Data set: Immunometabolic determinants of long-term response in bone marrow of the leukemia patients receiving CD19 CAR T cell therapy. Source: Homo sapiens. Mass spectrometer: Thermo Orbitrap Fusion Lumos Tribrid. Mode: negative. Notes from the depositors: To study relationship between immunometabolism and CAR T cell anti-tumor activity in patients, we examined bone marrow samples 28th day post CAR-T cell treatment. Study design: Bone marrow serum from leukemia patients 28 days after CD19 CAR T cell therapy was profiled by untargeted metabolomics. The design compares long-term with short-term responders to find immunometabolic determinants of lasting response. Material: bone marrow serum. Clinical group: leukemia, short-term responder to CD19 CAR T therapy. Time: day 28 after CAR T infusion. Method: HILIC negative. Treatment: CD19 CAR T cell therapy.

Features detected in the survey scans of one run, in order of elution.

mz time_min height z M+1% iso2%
183.0119 2.30 9.4e4 - - -
201.0769 2.30 9.2e4 - - -
445.1147 2.30 9.2e4 - - -
314.1683 2.30 8.9e4 - - -
359.2077 2.30 8.8e4 - - -
200.1293 2.30 8.8e4 - - -
314.9281 2.30 8.6e4 - - -
351.1450 2.30 8.4e4 - - -
353.1992 2.30 8.4e4 - - -
524.2786 2.30 8.2e4 - - -
343.2491 2.30 7.9e4 - - -
248.5816 2.30 7.8e4 - - -
136.0404 2.30 7.7e4 - - -
327.2543 2.30 7.7e4 - - -
225.0921 2.30 7.7e4 - - -
88.0121 2.30 7.3e4 - - -
473.2825 2.30 7.2e4 - - -
636.3507 2.30 7.0e4 - - -
159.0299 2.30 6.7e4 - - -
148.0404 2.31 1.2e6 - - -
163.0765 2.31 1.1e6 1 11 -
177.0405 2.31 1.1e6 1 7 44
480.3100 2.31 9.5e5 1 25 -
202.0510 2.31 7.4e5 - - -
297.2435 2.31 5.4e5 1 23 -
269.2122 2.31 5.1e5 1 19 -
118.9268 2.31 5.0e5 - - -
255.1602 2.31 4.2e5 - - -
265.1478 2.31 4.1e5 - - -
237.0617 2.31 3.9e5 - - -
277.1829 2.31 3.4e5 - - -
227.1289 2.31 2.9e5 - - -
99.0088 2.31 2.8e5 - - -
195.0663 2.31 2.7e5 - - -
305.2157 2.31 2.6e5 - - -
352.2131 2.31 2.6e5 - - -
146.0459 2.31 2.2e5 - - -
171.0663 2.31 2.1e5 - - -
299.2592 2.31 2.0e5 - - -
175.0513 2.31 1.9e5 - - -
118.9922 2.31 1.8e5 - - -
215.1288 2.31 1.7e5 - - -
112.9992 2.31 1.7e5 - - -
186.1136 2.31 1.7e5 - - -
361.1401 2.31 1.7e5 - - -
312.2546 2.31 1.7e5 - - -
232.9790 2.31 1.6e5 - - -
254.9610 2.31 1.6e5 - - -
329.2335 2.31 1.5e5 - - -
604.3625 2.31 1.5e5 - - -
178.2963 2.31 1.5e5 - - -
145.0506 2.31 1.4e5 - - -
500.2789 2.31 1.3e5 - - -
159.0662 2.31 1.3e5 - - -
207.0510 2.31 1.3e5 - - -
251.0958 2.31 1.3e5 - - -
290.1762 2.31 1.3e5 - - -
319.2312 2.31 1.2e5 - - -
476.2787 2.31 1.2e5 - - -
130.0662 2.31 1.2e5 - - -
257.1395 2.31 1.1e5 - - -
182.0319 2.31 1.1e5 - - -
353.2161 2.31 1.1e5 - - -
507.3693 2.31 9.7e4 - - -
299.0750 2.31 9.2e4 - - -
170.0823 2.31 9.0e4 - - -
291.1601 2.31 9.0e4 - - -
323.1689 2.31 8.8e4 - - -
345.9998 2.31 8.7e4 - - -
369.3012 2.31 8.1e4 - - -
72.0090 2.31 7.4e4 - - -
351.2906 2.31 6.8e4 - - -
216.0778 2.32 7.1e5 1 13 -
154.9476 2.32 6.5e5 - - -
98.0247 2.32 2.2e5 - - -
171.0775 2.32 2.0e5 - - -
183.0775 2.32 1.9e5 - - -
215.0924 2.32 1.8e5 - - -
185.0819 2.32 1.6e5 - - -
255.1967 2.32 1.6e5 - - -
190.0510 2.32 1.5e5 - - -
76.9700 2.32 1.4e5 - - -
87.0451 2.32 1.3e5 - - -
267.1602 2.32 1.3e5 - - -
71.0502 2.32 1.3e5 - - -
97.0659 2.32 1.2e5 - - -
96.9600 2.32 1.2e5 - - -
227.0925 2.32 1.1e5 - - -
214.0581 2.32 1.1e5 - - -
295.2279 2.32 1.1e5 - - -
209.1547 2.32 9.7e4 - - -
217.1082 2.32 8.6e4 - - -
207.0121 2.32 8.2e4 - - -
310.2389 2.32 8.1e4 - - -
323.1867 2.32 7.6e4 - - -
187.0613 2.32 7.4e4 - - -
225.0598 2.33 4.5e5 2 28 -
279.6143 2.33 2.1e5 - - -
313.1750 2.33 1.3e5 - - -
111.0312 2.33 1.3e5 - - -
337.2364 2.33 1.2e5 - - -
315.1272 2.33 1.1e5 - - -
128.0353 2.33 1.1e5 - - -
99.0451 2.33 1.0e5 - - -
176.0353 2.33 9.7e4 - - -
433.2811 2.33 9.6e4 - - -
351.2189 2.33 9.6e4 - - -
127.0765 2.33 8.9e4 - - -
552.3323 2.33 8.6e4 - - -
225.1497 2.33 8.4e4 - - -
112.9550 2.33 8.3e4 - - -
341.2336 2.33 7.8e4 - - -
279.1606 2.33 7.4e4 - - -
94.9807 2.34 7.6e5 - - -
151.0401 2.34 5.9e5 1 12 -
149.0244 2.34 3.8e5 - - -
201.1132 2.34 3.7e5 - - -
158.9499 2.34 3.5e5 - - -
269.0819 2.34 3.1e5 - - -
248.0801 2.34 2.9e5 - - -
243.9920 2.34 2.9e5 - - -
86.0247 2.34 2.5e5 - - -
167.0350 2.34 2.4e5 - - -
227.1653 2.34 1.4e5 - - -
379.2514 2.34 1.1e5 - - -
211.0977 2.34 1.1e5 - - -
297.2800 2.34 1.1e5 - - -
245.1396 2.34 1.0e5 - - -
226.1450 2.34 8.5e4 - - -
88.0040 2.34 8.5e4 - - -
117.9324 2.34 8.3e4 - - -
341.2698 2.34 8.2e4 - - -
180.0339 2.34 8.2e4 - - -
193.1598 2.34 8.0e4 - - -
303.2331 2.34 7.4e4 - - -
365.2336 2.34 7.2e4 - - -
177.0922 2.34 7.0e4 - - -
194.9058 2.35 6.1e5 - - -
313.1646 2.35 3.3e5 - - -
288.0026 2.35 1.8e5 - - -
100.9336 2.35 1.7e5 - - -
311.1855 2.35 1.4e5 - - -
132.9964 2.35 1.2e5 - - -
257.2393 2.35 1.0e5 - - -
270.2075 2.35 9.5e4 - - -
337.3114 2.35 8.6e4 - - -
256.1919 2.35 8.1e4 - - -
139.0149 2.35 7.6e4 - - -
247.9995 2.35 7.5e4 - - -
293.1848 2.35 7.5e4 - - -
391.2860 2.35 7.1e4 - - -
214.1448 2.36 1.8e5 - - -
154.0371 2.36 1.6e5 - - -
283.2730 2.36 1.1e5 - - -
335.2230 2.36 1.0e5 - - -
255.2404 2.36 9.2e4 - - -
260.0564 2.36 8.0e4 - - -
172.0978 2.36 7.1e4 - - -
140.9863 2.37 6.6e5 - - -
291.2000 2.37 2.9e5 - - -
225.0698 2.37 2.1e5 - - -
299.1864 2.37 1.9e5 - - -
294.6195 2.37 1.9e5 - - -
269.1396 2.37 8.1e4 - - -
229.1445 2.38 1.0e6 1 14 -
115.0448 2.38 2.9e5 - - -
163.0612 2.38 1.8e5 - - -
127.0400 2.38 1.8e5 - - -
165.0669 2.38 1.4e5 - - -
223.0823 2.38 1.2e5 - - -
201.0881 2.38 8.7e4 - - -
201.0769 2.38 8.3e4 - - -
189.0669 2.38 7.6e4 - - -
155.0714 2.39 2.0e5 - - -
179.0714 2.40 2.4e5 - - -
157.0619 2.40 1.5e5 - - -
178.2956 2.40 1.3e5 - - -
244.1377 2.40 1.0e5 - - -
120.0166 2.40 7.7e4 - - -
93.0345 2.41 1.6e5 - - -
251.1269 2.41 9.2e4 - - -
85.0295 2.43 9.5e5 - - -
190.9653 2.43 5.9e5 - - -
461.3124 2.43 1.8e5 - - -
284.2232 2.43 1.3e5 - - -
108.0217 2.43 1.1e5 - - -
112.0153 2.44 4.9e5 - - -
71.0138 2.44 4.0e5 - - -
300.1354 2.44 2.1e5 - - -
109.0295 2.44 9.5e4 - - -
528.3101 2.44 7.6e4 - - -
113.0279 2.44 7.1e4 - - -
362.1073 2.44 6.9e4 - - -
153.0193 2.45 1.0e6 - - -
157.0871 2.45 7.0e5 1 9 -
137.0244 2.45 3.2e5 - - -
158.9350 2.45 8.1e4 - - -
552.3315 2.45 6.8e4 - - -
165.0193 2.45 6.0e5 - - -
287.0886 2.46 2.6e5 - - -
